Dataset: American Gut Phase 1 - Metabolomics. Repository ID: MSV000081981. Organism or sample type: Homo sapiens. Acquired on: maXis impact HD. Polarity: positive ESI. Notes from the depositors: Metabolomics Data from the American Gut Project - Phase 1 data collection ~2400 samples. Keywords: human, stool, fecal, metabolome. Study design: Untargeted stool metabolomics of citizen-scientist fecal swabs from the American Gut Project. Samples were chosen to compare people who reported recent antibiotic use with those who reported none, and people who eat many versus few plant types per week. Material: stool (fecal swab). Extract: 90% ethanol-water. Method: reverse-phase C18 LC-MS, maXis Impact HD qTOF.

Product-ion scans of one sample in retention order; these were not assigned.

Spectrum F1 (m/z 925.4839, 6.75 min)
Peak m/z	113.0585	145.1004	207.0876	563.3640	565.3525	625.3765	681.4061	685.3978	745.4089	805.4557	806.4410	863.4615	865.4567	866.4627	921.4922	921.5931	922.0137	922.4825	923.0150	923.1339	923.4923	925.4773
RA	6	9	7	12	7	13	6	11	13	7	9	10	16	12	14	6	6	14	6	6	47	100

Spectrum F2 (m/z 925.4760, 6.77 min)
Peak m/z	131.0824	147.1166	187.1410	505.3232	566.3405	621.3727	625.3735	685.3951	743.4435	745.4146	760.4789	803.4414	806.4412	863.4833	865.4576	866.4552	867.5328	921.4749	922.4711	923.5015	923.6309	925.4822
RA	6	5	5	5	6	8	11	8	7	13	6	8	8	6	11	10	5	16	8	52	8	100

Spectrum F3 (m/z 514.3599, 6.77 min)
Peak m/z	81.0303	89.0601	101.0950	117.0907	119.0929	157.1019	161.1371	175.1342	186.1216	187.0962	199.1545	215.1442	233.1733	256.2462	291.2032	331.2615	349.2699	363.1684	469.3134	511.3173	511.8326	512.3615
RA	44	25	25	100	15	23	14	63	40	16	16	26	54	15	26	15	15	17	15	22	21	15

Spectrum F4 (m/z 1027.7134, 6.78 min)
Peak m/z	99.0809	131.0750	173.1378	209.1377	573.7194	684.4107	723.4332	787.4875	843.4449	847.4861	904.4728	907.5574	963.4971	964.5064	967.5205	985.2768	1023.5174	1023.7411	1024.5197	1025.5394	1025.6439	1027.7113
RA	3	3	3	3	3	3	4	3	4	3	3	3	4	3	3	3	20	4	22	9	4	100

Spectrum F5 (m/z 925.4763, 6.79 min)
Peak m/z	505.3285	563.3826	565.3546	566.3476	625.3780	685.3820	685.4286	686.4031	745.4028	745.4507	805.4389	863.4756	865.4539	866.4605	921.4755	921.6319	921.9970	922.4792	922.5851	923.4946	923.6321	925.4816
RA	12	5	9	6	19	14	7	7	7	5	13	12	14	13	9	6	10	8	7	25	7	100

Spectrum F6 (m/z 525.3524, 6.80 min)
Peak m/z	117.0908	121.0676	133.0887	142.0250	165.0693	165.0997	171.1241	183.2055	186.1244	203.1151	215.1721	223.1715	327.1985	409.2424	447.3168	489.8114	509.4123	514.3676	522.3531	523.7609	523.8501	525.3558
RA	11	5	4	8	4	4	4	4	8	4	4	6	9	5	4	5	4	6	5	4	4	100

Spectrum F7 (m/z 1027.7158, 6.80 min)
Peak m/z	117.0899	163.1104	175.1287	195.1203	281.1841	543.3374	612.3480	723.4050	843.4575	844.4376	903.4708	963.4745	964.4931	965.4984	1000.7946	1004.0522	1007.5434	1023.5154	1023.7508	1024.5150	1025.5328	1027.7141
RA	5	3	4	5	4	4	4	4	4	5	6	4	5	4	4	3	3	25	5	19	21	100

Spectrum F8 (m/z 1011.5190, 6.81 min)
Peak m/z	165.1316	173.1300	509.6832	649.3957	709.4275	711.4119	771.4607	829.4683	831.4477	831.4855	888.4973	891.4913	949.5181	951.5099	952.4946	992.9135	1007.5419	1008.5273	1009.2909	1009.4583	1009.5311	1011.5179
RA	4	5	4	4	6	10	7	5	5	6	4	7	6	8	11	4	21	12	4	6	31	100

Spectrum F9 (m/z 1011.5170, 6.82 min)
Peak m/z	449.3589	589.3729	591.3755	649.4073	651.3725	711.4079	771.4188	772.4270	831.4630	832.4668	887.5106	891.4649	891.5177	949.5173	951.4915	952.4898	954.5023	1007.5201	1008.5369	1008.6079	1009.5307	1011.5179
RA	3	4	4	5	5	6	3	5	8	3	3	5	3	5	7	4	3	12	9	3	38	100

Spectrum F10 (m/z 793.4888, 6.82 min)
Peak m/z	89.0597	113.0981	133.0753	175.1456	203.1313	233.1185	255.2346	453.2130	493.3072	734.4451	735.4474	735.4923	736.5013	737.4564	747.4912	767.8693	789.4484	790.4589	791.4175	791.4527	791.5526	793.4920
RA	9	4	4	6	5	4	6	6	5	4	6	9	6	4	5	5	6	5	4	4	6	100

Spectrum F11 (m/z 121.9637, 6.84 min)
Peak m/z	99.9476	113.9633	121.9649
RA	5	14	100

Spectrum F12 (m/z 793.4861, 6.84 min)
Peak m/z	87.0457	89.0604	133.0855	177.1135	199.1287	255.2320	259.1430	261.2236	403.2319	460.2832	566.2797	695.0112	704.3997	712.4287	733.9221	735.4773	736.4973	772.5285	789.5339	791.0051	791.4757	793.4876
RA	7	5	9	11	5	5	5	5	6	5	4	5	6	5	5	14	7	5	9	7	5	100

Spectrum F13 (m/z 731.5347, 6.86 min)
Peak m/z	89.0590	93.0740	133.0844	175.0955	233.1282	247.2087	253.2155	255.2323	256.2310	371.2968	427.7654	431.3161	491.3365	500.3580	551.3320	597.4003	611.3705	612.3819	713.5074	728.1262	728.4894	731.5249
RA	18	4	7	6	4	5	5	100	14	7	4	5	9	4	4	4	7	5	6	6	4	24

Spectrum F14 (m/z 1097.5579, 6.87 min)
Peak m/z	149.1291	213.1629	737.4208	793.4527	857.4697	858.4767	917.4824	917.5557	976.5474	977.5080	978.5230	1035.5485	1036.5394	1037.5453	1038.5538	1039.5338	1093.5151	1093.5686	1094.5508	1094.6014	1095.5730	1097.5570
RA	6	5	9	5	14	8	8	6	5	10	7	10	5	11	5	5	5	7	10	5	37	100

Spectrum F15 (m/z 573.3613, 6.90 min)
Peak m/z	117.0546	117.0910	131.0717	159.1164	175.0937	177.1238	186.1045	242.2826	259.2395	291.2370	320.2744	357.2901	499.3175	516.3541	539.0593	554.4376	557.4148	570.3585	570.4543	571.4326	571.4680	573.3623
RA	5	2	3	3	5	3	3	2	4	2	3	2	2	3	2	2	6	4	2	3	2	100

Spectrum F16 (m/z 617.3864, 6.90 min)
Peak m/z	227.9276	229.9212	245.9354	246.9210	247.9301	248.9174	269.9359	287.9486	289.9435	290.9283	309.9504	329.9554	331.9530	351.9592	393.9711	413.9772	455.9896	475.9931	477.9879	540.0065	558.0176	617.3890
RA	28	25	53	33	32	29	38	38	30	31	31	30	44	30	44	26	25	36	30	92	43	100

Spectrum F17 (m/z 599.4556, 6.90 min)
Peak m/z	89.0570	255.2329	256.2368	581.4226	582.4360	599.4516
RA	5	100	16	13	7	12

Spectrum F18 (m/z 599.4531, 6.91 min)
Peak m/z	89.0591	133.0852	177.1127	255.2313	256.2339	581.4240	582.4262	599.4545
RA	5	13	7	100	32	27	10	26

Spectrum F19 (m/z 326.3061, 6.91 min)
Peak m/z	77.0057	95.0851	96.8765	97.1012	98.9812	129.0334	137.1356	155.0826	165.1616	191.0472	247.2507	265.2573	267.2940	267.7286	269.1328	306.2374	309.2705	310.3450	310.6985	324.0766	324.3271	326.3065
RA	7	9	5	8	7	6	8	7	12	7	10	6	6	5	6	7	14	7	5	6	11	100

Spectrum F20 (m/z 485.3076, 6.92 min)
Peak m/z	89.0598	136.0816	137.0428	148.1175	153.0940	189.1689	190.1682	223.1695	275.1028	307.3285	324.2255	336.2140	364.2617	376.2156	399.1911	427.3192	464.1645	465.2021	466.3473	469.3589	482.3877	485.3103
RA	4	4	5	4	4	5	5	4	7	5	4	5	5	4	6	6	7	4	4	5	5	100

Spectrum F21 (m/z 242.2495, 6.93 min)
Peak m/z	85.1023	99.1211	182.1494	196.1091	199.0546	199.1180	239.9998	242.2478
RA	25	3	2	3	2	3	2	100

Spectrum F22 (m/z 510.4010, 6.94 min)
Peak m/z	89.0586	98.9890	133.0861	142.9364	255.2324	256.2345	332.2786	345.2821	493.3795	494.3789	507.2867	510.4054
RA	5	4	9	10	100	26	4	5	13	5	7	11

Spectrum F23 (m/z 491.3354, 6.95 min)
Peak m/z	95.0847	233.2250	255.2308	256.2398	283.1761	488.3600	491.3307
RA	4	7	100	8	4	6	57

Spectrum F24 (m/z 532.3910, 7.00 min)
Peak m/z	99.0792	101.0933	117.0902	118.0953	146.1107	175.1328	233.1758	291.2151	349.2573	529.3330	530.3378
RA	11	4	52	10	10	36	21	4	5	100	59

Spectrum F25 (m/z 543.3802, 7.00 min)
Peak m/z	81.0305	99.0808	117.0905	133.0832	157.1054	166.0937	175.1311	176.1361	186.1232	196.1089	215.1429	233.1740	235.1746	250.8061	255.1541	256.0836	291.2143	313.1978	340.3171	429.2713	505.3308	541.5103
RA	34	23	100	13	11	14	61	23	42	10	9	35	10	11	10	11	37	9	10	11	11	21

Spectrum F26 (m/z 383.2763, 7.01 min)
Peak m/z	117.0912	135.1164	145.0426	150.1005	157.0305	171.1339	198.0780	203.1299	229.1626	229.1891	231.1401	263.1581	269.1894	292.2342	311.3056	337.3143	353.1042	365.2131	371.7246	381.2102	383.2778
RA	6	10	5	7	9	8	5	6	10	4	7	5	5	5	5	5	7	7	7	9	100

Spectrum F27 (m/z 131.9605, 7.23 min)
Peak m/z	86.0950	121.9658	123.9637	131.9613
RA	26	100	5	14

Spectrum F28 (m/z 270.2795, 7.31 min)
Peak m/z	113.1005	124.0802	139.1495	223.1419	227.0795	228.2267	229.1241	229.2342	230.2349	235.2778	270.2807
RA	10	8	6	8	7	33	12	19	8	5	100

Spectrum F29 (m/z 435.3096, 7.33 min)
Peak m/z	89.0601	98.9830	133.0835	145.9883	163.0739	165.1620	173.1029	177.0873	179.1706	191.1792	256.2388	261.2599	267.1710	317.2469	318.2547	377.2112	377.2427	399.3152	414.3244	415.3257	433.3120	435.3054
RA	7	100	6	6	7	6	6	7	6	6	7	7	6	8	8	7	6	13	7	15	6	95

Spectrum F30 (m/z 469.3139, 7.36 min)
Peak m/z	107.0885	107.9652	109.1034	123.1161	133.0797	149.1345	153.1245	179.1427	186.0911	195.1356	219.8016	229.0884	231.2038	341.3196	398.2088	421.3491	439.8404	449.3578	466.3730	466.5283	467.2932	469.3135
RA	18	15	16	14	26	12	31	14	13	15	17	16	14	17	13	19	17	20	18	22	15	100

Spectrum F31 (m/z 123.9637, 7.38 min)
Peak m/z	84.0529	121.9584	123.9633
RA	6	7	100

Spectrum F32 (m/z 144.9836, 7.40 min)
Peak m/z	121.9656	131.9606	144.9818
RA	100	25	34

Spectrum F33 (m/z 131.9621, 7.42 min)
Peak m/z	86.0877	86.1004	121.9643	122.9641	131.9626
RA	12	9	100	14	39

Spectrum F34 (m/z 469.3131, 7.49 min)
Peak m/z	85.1009	103.0750	123.1183	125.1312	133.0838	166.0891	175.0962	191.1813	231.0905	253.1962	278.8210	324.3221	347.2153	347.2932	350.3369	370.1858	384.3058	432.2814	441.9669	467.3772	467.5421	469.3187
RA	3	4	3	3	3	4	4	3	5	3	3	3	3	3	4	3	3	5	4	5	8	100

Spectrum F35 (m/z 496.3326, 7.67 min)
Peak m/z	89.0567	90.0651	98.9821	119.0494	124.0774	133.0814	140.9614	155.0992	158.0925	166.0914	203.1783	210.1154	276.1452	373.2199	384.2292	438.3572	485.3391	494.1959	494.3217	494.3918	494.5655	496.3299
RA	25	9	6	6	6	13	7	7	6	8	9	7	7	7	7	8	13	7	8	8	11	100

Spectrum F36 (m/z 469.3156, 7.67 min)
Peak m/z	79.0556	109.0969	137.1295	141.0894	149.1293	153.0924	156.1755	188.1012	239.1470	241.1059	290.1662	375.8299	385.8198	421.3635	441.2826	453.3397	463.2282	463.3275	466.3149	466.5424	469.3141
RA	4	5	4	6	5	5	3	5	4	3	5	4	5	3	3	5	5	4	9	3	100

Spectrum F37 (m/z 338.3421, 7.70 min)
Peak m/z	83.0877	86.0946	87.1005	97.0991	100.0695	114.0889	121.1016	125.1338	135.1127	147.1144	156.1395	167.1495	171.1559	181.1867	191.1772	221.1101	223.1489	303.3057	304.3163	319.2442	321.3296	338.3458
RA	16	9	8	9	8	10	10	8	8	9	9	14	12	10	9	9	8	9	9	10	10	100

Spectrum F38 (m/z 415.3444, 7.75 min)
Peak m/z	85.0993	89.0613	97.0985	119.0848	134.0872	171.1217	226.2171	309.2791	310.2800	348.1545	395.3339
RA	5	5	6	11	4	5	5	100	14	8	4

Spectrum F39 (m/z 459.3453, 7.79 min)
Peak m/z	83.0865	109.1047	111.1171	165.0895	166.0978	177.0894	203.1045	204.1155	205.1213	219.1416	231.1378	309.2776	310.2825	383.3232	395.3285	406.3251	413.3420	414.3494	441.3409	442.3419	443.3482	459.3493
RA	6	6	7	100	11	10	8	8	16	6	18	15	9	6	7	6	34	29	32	12	6	100

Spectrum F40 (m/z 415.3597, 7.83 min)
Peak m/z	83.0858	97.1010	119.0862	149.1299	151.0757	152.0808	161.1275	163.1350	165.0925	177.0869	184.1351	191.1042	311.3057	368.3605	397.3017
RA	5	9	9	5	100	7	4	6	9	14	4	16	5	4	4

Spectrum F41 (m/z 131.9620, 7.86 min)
Peak m/z	86.0948	121.9367	121.9645	123.9653	131.9596
RA	12	6	100	7	26

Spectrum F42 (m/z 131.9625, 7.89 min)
Peak m/z	86.0934	121.9654	123.9637	131.9628
RA	13	100	6	17

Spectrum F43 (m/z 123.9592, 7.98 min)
Peak m/z	83.0586	112.0038
RA	100	54

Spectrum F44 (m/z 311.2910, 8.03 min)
Peak m/z	85.0994	88.0758	120.0811	205.1925	241.0216	244.8780	260.2020	270.2777	271.2670	309.1307	311.2910
RA	17	46	15	12	16	12	10	28	14	11	100

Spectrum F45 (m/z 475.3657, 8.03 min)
Peak m/z	109.0970	119.0860	139.1359	144.9385	161.1327	177.1140	183.0918	223.2417	232.9416	233.1797	251.0224	267.1589	267.2530	284.2700	303.1364	304.8170	311.2933	312.2957	396.2016	439.3270	472.9911	473.2903
RA	6	11	7	9	7	13	6	8	8	9	8	13	6	7	8	9	100	31	8	8	9	7

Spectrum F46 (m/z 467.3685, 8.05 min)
Peak m/z	81.0715	109.0998	137.1314	166.0606	177.1604	194.9736	205.2009	217.1616	239.1532	272.9448	279.1937	301.1727	324.2733	343.1638	404.3361	415.4703	421.3392	464.0254	464.3086	464.4225	465.3175	467.3699
RA	5	5	5	5	5	7	4	5	5	6	5	4	6	6	6	7	6	6	5	5	21	100

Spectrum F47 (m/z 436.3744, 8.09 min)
Peak m/z	98.9831	100.9850	116.9936	137.1310	138.1220	142.1596	159.1209	163.1453	207.0960	221.1899	239.1513	263.2309	391.3575	392.3647	419.3747	436.3753
RA	100	5	11	4	4	5	4	4	5	6	4	5	9	5	12	7

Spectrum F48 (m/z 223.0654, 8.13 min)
Peak m/z	137.9657	149.1390	155.9685	156.9767	178.1184	191.0040	193.9868	207.0280	208.0323	209.0054	223.0614
RA	25	25	16	14	12	23	12	32	20	16	100

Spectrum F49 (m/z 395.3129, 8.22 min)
Peak m/z	121.1008	157.0467	161.1294	175.1495	183.9909	196.8855	233.1299	237.1576	253.0857	377.2793	393.2154	393.2341	393.3071	393.3325	395.3142
RA	6	6	5	6	4	4	5	6	5	4	4	5	4	5	100

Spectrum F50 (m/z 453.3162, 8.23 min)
Peak m/z	98.9847	100.9877	107.0857	157.0997	175.0979	177.1698	187.0390	233.1720	240.1544	265.2512	286.8120	370.0796	415.8042	423.3223	435.3443	451.3139	451.3492	453.3190
RA	16	8	9	5	8	5	8	4	8	8	7	9	5	7	4	5	14	100

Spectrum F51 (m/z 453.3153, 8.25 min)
Peak m/z	83.0808	89.0606	106.0656	123.1124	133.0887	139.0230	172.9459	174.9771	185.1919	213.1633	239.1525	256.2383	275.0942	283.1628	330.0730	337.2612	361.3115	405.3735	411.3671	416.1791	451.3484	453.3211
RA	6	4	9	6	9	5	6	5	5	6	7	7	4	14	6	4	4	5	4	4	5	100

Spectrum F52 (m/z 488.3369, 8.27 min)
Peak m/z	99.1155	107.0674	117.1001	124.0812	127.1484	133.0949	150.9740	155.0590	155.1010	175.1337	177.1102	199.1261	221.1404	243.1573	336.2551	337.3206	351.7147	423.3652	467.8478	485.8628	486.3008	488.3313
RA	8	10	13	10	8	19	8	8	9	9	18	7	11	10	10	10	12	8	9	7	7	100

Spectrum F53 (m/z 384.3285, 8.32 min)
Peak m/z	125.1347	137.1296	236.1139	267.2746	292.7970	296.3282	297.3233	303.8387	322.3110	338.3419	339.3377	382.3200	382.3528	384.3299
RA	5	4	4	2	4	5	4	5	5	13	3	11	3	100

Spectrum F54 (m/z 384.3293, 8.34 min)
Peak m/z	83.0835	95.0866	102.9497	114.0939	123.1141	132.9594	133.1027	137.1330	177.1576	183.1788	202.2137	239.2420	259.2531	264.0936	267.2149	275.0867	291.1907	321.3144	338.3411	339.3587	382.4379	384.3283
RA	3	3	2	3	5	3	5	2	2	2	3	4	3	3	2	4	3	2	4	4	2	100

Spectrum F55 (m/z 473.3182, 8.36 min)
Peak m/z	98.9827	249.0664	250.0685	305.1299	306.1299	361.1948	362.1952	417.2534	418.2576	471.3290	473.3207
RA	3	29	8	34	4	60	9	49	21	14	100

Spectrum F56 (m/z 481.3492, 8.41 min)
Peak m/z	80.9445	87.0395	95.0859	98.9857	100.9884	159.1164	184.8975	189.1650	221.1504	228.2388	233.1706	253.1437	279.1295	283.1666	291.2385	313.1570	343.1612	373.3196	387.2713	453.2931	479.4720	481.3462
RA	8	14	8	6	7	8	7	7	9	10	9	9	11	15	7	7	7	5	9	8	10	100

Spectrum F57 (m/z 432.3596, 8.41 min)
Peak m/z	83.0868	90.9781	91.9465	98.9831	109.1029	123.1169	151.0699	152.0838	163.1184	164.0507	164.0873	189.0917	191.1051	192.1095	196.9860	203.0990	213.0101	213.9952	295.2240	414.3474	430.1866	432.3619
RA	8	6	5	63	6	5	5	18	7	5	23	13	100	21	5	5	9	6	5	12	5	70

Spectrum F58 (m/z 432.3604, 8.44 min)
Peak m/z	81.0672	98.9835	137.1310	151.0742	152.0838	164.0830	165.0858	176.0827	189.0930	190.0964	191.1060	192.1086	203.1043	414.3534	432.3603
RA	4	44	4	6	9	28	4	5	14	5	88	10	5	7	100

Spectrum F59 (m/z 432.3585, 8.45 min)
Peak m/z	80.9730	98.9602	98.9835	116.9949	152.0819	164.0850	165.0863	173.1018	190.0960	191.1068	192.1075	194.9995	197.0128	203.1082	223.9388	312.2990	327.2227	356.2919	414.3514	415.3515	416.3645	432.3610
RA	6	5	100	14	13	25	9	9	5	63	29	8	5	7	5	6	5	6	13	8	5	82

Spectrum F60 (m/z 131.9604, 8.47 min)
Peak m/z	86.0951	121.9655	131.9598
RA	12	100	33
